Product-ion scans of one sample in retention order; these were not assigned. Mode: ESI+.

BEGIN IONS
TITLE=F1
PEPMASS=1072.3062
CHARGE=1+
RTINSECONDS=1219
223.120 40
265.331 39
281.039 158
355.084 400
371.243 175
429.138 303
445.104 43
503.155 153
519.046 61
577.245 102
667.324 86
797.834 57
799.231 51
815.241 45
1020.430 48
1021.186 51
1037.131 999
END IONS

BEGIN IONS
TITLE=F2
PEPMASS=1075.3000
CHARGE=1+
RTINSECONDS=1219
281.204 52
282.086 47
355.224 371
356.146 177
357.321 38
429.245 120
445.515 107
446.341 49
448.155 41
480.345 56
498.436 75
499.262 111
502.950 173
504.120 204
505.396 36
580.204 295
696.827 118
1039.042 72
1040.217 999
1041.031 87
END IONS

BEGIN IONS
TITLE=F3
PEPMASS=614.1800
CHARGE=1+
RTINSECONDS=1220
147.066 64
149.045 187
151.042 120
221.085 247
222.085 129
223.081 282
224.082 44
239.096 39
241.091 69
266.999 58
267.999 41
268.996 121
281.051 97
282.052 64
283.049 221
284.049 62
285.009 84
285.047 59
286.010 66
287.007 200
288.008 76
289.005 43
299.062 51
301.059 112
355.070 181
356.071 280
357.068 999
358.068 443
359.066 561
402.984 121
403.985 72
404.980 129
417.035 71
418.033 45
419.033 96
422.992 42
END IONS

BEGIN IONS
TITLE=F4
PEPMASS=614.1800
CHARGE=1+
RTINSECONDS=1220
221.111 34
223.120 50
283.069 55
355.067 197
356.110 280
357.093 999
358.086 438
359.042 771
373.076 66
375.183 49
581.118 105
597.078 67
END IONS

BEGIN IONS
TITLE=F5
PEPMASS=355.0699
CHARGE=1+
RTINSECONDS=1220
266.947 999
269.055 76
285.049 290
339.110 88
END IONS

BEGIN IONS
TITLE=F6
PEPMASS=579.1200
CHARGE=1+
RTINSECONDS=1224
208.995 65
219.140 71
221.119 331
222.131 210
223.140 309
246.751 66
266.277 247
281.103 203
282.043 112
283.145 84
301.301 480
331.389 56
355.055 422
356.017 268
357.117 999
378.320 154
412.774 46
415.177 110
416.068 106
417.128 314
421.194 95
435.376 50
449.323 83
467.313 97
473.327 68
478.366 74
491.043 215
519.098 173
520.527 82
521.160 46
528.204 77
543.662 49
561.686 140
562.552 72
570.224 48
571.176 257
END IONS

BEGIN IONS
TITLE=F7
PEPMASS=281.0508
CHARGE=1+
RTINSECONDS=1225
105.019 49
121.131 57
122.945 138
137.107 114
153.122 40
169.158 182
205.141 43
206.192 82
206.977 312
221.187 178
235.218 217
263.227 999
267.097 136
END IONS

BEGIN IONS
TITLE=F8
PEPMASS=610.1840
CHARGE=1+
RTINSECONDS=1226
147.066 50
149.045 131
221.085 322
239.095 83
266.999 128
281.052 214
285.010 199
299.062 125
326.966 30
344.977 32
355.070 999
400.985 155
415.037 99
418.996 40
END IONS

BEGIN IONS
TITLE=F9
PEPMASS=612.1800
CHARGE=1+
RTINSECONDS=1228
147.066 60
149.045 206
151.041 34
221.085 357
222.085 96
223.081 135
239.096 97
241.092 59
266.999 123
268.001 37
268.997 90
281.052 196
282.052 86
283.049 143
285.010 181
286.011 71
287.007 129
299.062 109
300.063 38
301.060 90
346.973 33
355.070 614
356.071 395
357.068 999
400.983 61
401.983 49
402.982 205
416.038 30
417.035 128
420.991 49
END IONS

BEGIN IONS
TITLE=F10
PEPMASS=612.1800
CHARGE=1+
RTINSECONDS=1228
221.081 41
283.013 34
355.074 531
356.070 365
357.040 999
371.191 31
373.038 64
579.108 95
595.105 68
END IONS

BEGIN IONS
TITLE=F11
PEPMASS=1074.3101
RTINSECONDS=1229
341.799 95
355.179 711
357.226 191
368.456 385
429.274 108
431.260 91
498.214 62
505.108 207
577.259 216
595.505 297
747.120 278
777.156 172
782.538 146
818.404 75
819.596 157
832.729 999
834.737 274
989.689 364
997.134 391
998.528 146
1016.605 211
1021.613 150
1033.846 416
1038.200 280
1038.921 93
1039.602 494
1056.774 311
END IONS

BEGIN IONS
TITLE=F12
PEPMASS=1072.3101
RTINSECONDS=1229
290.350 175
410.935 359
429.197 329
496.179 239
647.158 105
713.034 44
732.401 263
768.310 291
787.207 111
788.476 335
809.672 260
814.346 430
832.781 999
833.767 591
930.559 66
966.503 136
987.498 354
990.392 161
1012.543 193
1014.696 142
1022.893 404
1037.358 764
1052.384 61
1054.579 69
1057.243 130
1065.268 337
END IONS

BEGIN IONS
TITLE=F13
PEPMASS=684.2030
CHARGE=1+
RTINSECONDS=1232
147.066 308
149.045 787
167.056 62
207.033 141
221.085 999
225.043 291
239.095 231
250.069 30
267.000 95
281.052 216
285.010 147
299.062 106
322.854 31
341.018 463
355.070 291
359.029 258
400.985 683
418.995 181
422.270 32
429.093 42
475.004 425
END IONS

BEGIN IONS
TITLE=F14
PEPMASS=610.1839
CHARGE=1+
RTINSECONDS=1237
147.066 50
149.045 139
221.085 320
239.095 82
266.999 133
281.052 227
285.010 203
299.062 116
326.966 33
344.977 30
355.070 999
400.985 160
415.037 107
418.996 38
END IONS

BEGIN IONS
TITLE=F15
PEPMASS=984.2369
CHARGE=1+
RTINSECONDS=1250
772.197 85
788.077 144
808.689 182
809.715 135
845.013 41
846.243 97
860.303 60
861.518 34
862.317 66
866.771 34
877.004 94
878.164 432
924.695 38
925.645 52
926.605 201
927.653 132
934.213 386
948.552 33
950.159 999
966.788 35
967.901 45
END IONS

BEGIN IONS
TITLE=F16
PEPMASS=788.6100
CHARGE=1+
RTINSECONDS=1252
184.041 999
185.024 277
186.022 99
END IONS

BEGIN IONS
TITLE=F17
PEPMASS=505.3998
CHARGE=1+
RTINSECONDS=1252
158.865 743
185.825 756
235.145 713
283.780 709
292.185 742
296.777 779
352.369 811
353.062 707
434.122 675
447.276 999
END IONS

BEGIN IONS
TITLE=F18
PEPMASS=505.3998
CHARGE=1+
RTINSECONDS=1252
123.050 78
162.810 93
168.102 78
182.982 77
195.234 72
197.035 95
221.095 80
253.048 207
254.188 83
267.022 90
277.343 96
293.188 70
371.177 112
383.101 89
388.183 106
389.030 88
405.298 129
417.183 110
419.363 83
421.187 249
427.516 96
429.313 136
443.413 114
445.206 146
446.365 224
447.216 672
449.414 388
459.440 100
461.277 159
462.283 77
469.335 238
487.363 999
488.471 316
492.038 125
496.888 267
497.506 136
END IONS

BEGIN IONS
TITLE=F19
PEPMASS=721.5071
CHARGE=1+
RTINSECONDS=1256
184.032 217
185.073 35
283.290 78
284.302 42
375.339 21
381.196 31
483.269 22
521.574 24
531.715 21
549.421 57
564.825 23
574.499 28
596.596 58
597.534 93
605.329 48
606.639 44
623.323 30
636.236 49
637.245 72
661.083 82
662.699 35
663.318 101
664.006 90
675.559 23
677.184 28
678.536 22
681.278 29
685.323 104
689.380 21
691.622 21
699.846 22
702.539 49
703.545 137
704.555 62
705.539 54
721.506 999
END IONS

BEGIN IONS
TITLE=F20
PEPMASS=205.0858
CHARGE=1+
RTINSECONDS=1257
147.170 62
205.086 999
END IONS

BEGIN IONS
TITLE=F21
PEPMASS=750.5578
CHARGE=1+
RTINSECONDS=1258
184.074 999
185.077 205
186.078 52
END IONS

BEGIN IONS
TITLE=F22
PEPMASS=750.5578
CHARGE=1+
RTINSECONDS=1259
184.048 999
185.077 311
186.082 46
449.408 38
483.710 31
609.835 35
625.577 222
626.555 312
663.501 228
END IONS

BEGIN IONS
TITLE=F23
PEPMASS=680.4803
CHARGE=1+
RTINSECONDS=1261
147.085 42
186.123 33
197.121 34
345.264 34
475.286 37
483.232 37
487.266 54
521.116 50
527.367 34
530.665 55
535.594 237
536.214 32
548.437 60
551.232 35
557.545 303
559.201 44
560.512 39
561.352 111
562.211 37
568.377 48
579.143 61
595.291 100
618.190 46
620.323 115
621.130 70
622.756 89
623.560 94
624.312 401
635.288 60
643.368 85
644.698 42
648.373 61
662.631 318
663.482 409
671.721 64
680.471 999
END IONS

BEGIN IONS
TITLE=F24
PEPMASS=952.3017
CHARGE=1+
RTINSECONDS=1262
95.061 45
146.982 91
149.045 142
155.803 52
221.083 101
223.065 133
225.043 156
266.999 197
281.052 380
285.010 383
299.061 224
311.327 47
326.971 52
341.019 531
355.070 999
359.029 246
445.974 47
450.469 47
718.113 54
827.579 44
END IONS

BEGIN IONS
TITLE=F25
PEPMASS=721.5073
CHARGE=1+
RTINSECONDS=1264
184.043 892
185.007 803
186.170 86
285.355 73
359.413 84
379.344 50
527.250 65
575.779 58
597.549 58
604.625 59
605.279 91
606.787 71
633.569 121
663.485 162
689.599 120
703.549 265
721.518 999
END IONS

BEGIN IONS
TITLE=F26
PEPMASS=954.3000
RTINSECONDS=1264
281.021 52
354.955 198
356.052 100
357.087 121
371.176 89
372.138 33
429.068 433
430.109 213
431.066 321
444.939 35
446.119 36
446.976 45
503.214 48
504.271 64
505.165 67
519.123 51
520.205 32
521.180 64
579.147 33
652.197 54
653.157 67
889.358 46
891.085 999
919.147 63
END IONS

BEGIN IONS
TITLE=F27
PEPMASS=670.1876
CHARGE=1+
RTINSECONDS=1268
147.066 84
149.045 226
207.033 90
221.085 373
225.043 180
239.096 86
266.999 97
281.052 176
285.010 145
299.062 97
341.018 999
355.070 544
359.029 569
400.985 152
429.090 312
475.004 53
END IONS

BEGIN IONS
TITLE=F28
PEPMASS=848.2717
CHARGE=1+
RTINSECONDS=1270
149.045 106
184.073 368
185.077 41
207.032 32
223.064 121
225.044 73
266.999 179
281.051 301
285.010 284
299.062 165
341.018 409
355.070 999
359.029 226
371.100 39
429.090 89
665.548 42
END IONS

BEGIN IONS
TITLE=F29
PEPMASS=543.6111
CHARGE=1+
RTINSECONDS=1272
115.061 31
151.048 35
168.047 999
224.077 207
487.545 220
END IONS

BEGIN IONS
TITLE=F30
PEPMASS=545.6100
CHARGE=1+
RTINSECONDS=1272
168.058 362
169.061 174
170.055 999
226.117 43
545.610 53
END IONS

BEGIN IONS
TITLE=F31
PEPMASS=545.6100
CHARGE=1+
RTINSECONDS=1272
115.068 38
153.039 33
168.099 510
169.133 264
170.067 999
224.144 91
225.150 75
226.133 205
489.573 226
END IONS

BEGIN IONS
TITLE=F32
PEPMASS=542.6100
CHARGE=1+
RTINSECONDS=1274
115.065 30
151.028 38
168.049 999
224.109 226
486.552 155
487.543 56
END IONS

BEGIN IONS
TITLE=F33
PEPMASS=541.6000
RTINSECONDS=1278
150.996 32
168.029 999
224.078 214
468.502 31
485.528 211
END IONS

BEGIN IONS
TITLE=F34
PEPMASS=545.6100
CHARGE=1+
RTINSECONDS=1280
168.058 327
169.061 170
170.055 999
226.117 40
545.610 52
END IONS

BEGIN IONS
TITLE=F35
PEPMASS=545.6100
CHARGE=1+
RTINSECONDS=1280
115.102 35
153.016 31
168.081 308
169.103 175
170.035 999
171.026 37
224.080 47
225.129 47
226.119 223
488.574 109
489.547 259
END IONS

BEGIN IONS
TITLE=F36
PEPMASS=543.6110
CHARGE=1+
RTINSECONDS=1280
168.058 999
169.061 217
170.055 220
224.120 37
END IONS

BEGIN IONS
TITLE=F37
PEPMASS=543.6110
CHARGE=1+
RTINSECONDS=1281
115.096 35
168.071 999
169.049 205
170.035 199
224.108 183
225.118 62
226.122 48
487.547 171
488.541 177
543.618 197
END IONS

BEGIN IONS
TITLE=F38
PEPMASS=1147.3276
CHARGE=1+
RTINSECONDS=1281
280.997 33
341.085 30
355.193 133
356.137 86
357.049 98
371.116 39
372.171 39
429.102 147
430.296 121
431.325 63
503.208 51
504.151 31
1096.136 47
1097.036 67
1111.930 154
1113.305 999
END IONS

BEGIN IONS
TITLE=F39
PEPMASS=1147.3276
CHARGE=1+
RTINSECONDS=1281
281.141 52
299.079 36
325.030 60
340.945 55
355.102 218
356.252 125
371.207 33
372.168 31
429.068 271
430.074 107
445.133 45
503.094 98
504.095 144
651.267 32
710.591 31
1110.720 116
1111.577 223
1112.314 999
END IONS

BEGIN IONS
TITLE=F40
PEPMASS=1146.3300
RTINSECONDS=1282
251.015 37
267.016 107
281.146 87
295.081 47
325.018 51
341.029 83
355.112 400
371.137 159
429.088 498
445.139 94
503.213 196
577.070 55
651.101 67
741.106 39
889.375 40
1093.717 31
1110.361 242
1111.323 999
1127.998 49
END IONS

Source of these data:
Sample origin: Homo sapiens
Mass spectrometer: LTQ Velos ETD
Sample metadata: method: lipidomics LC-MS/MS positive mode; material: cerebrospinal fluid; clinical group: reference population (no known metabolic disease)
Data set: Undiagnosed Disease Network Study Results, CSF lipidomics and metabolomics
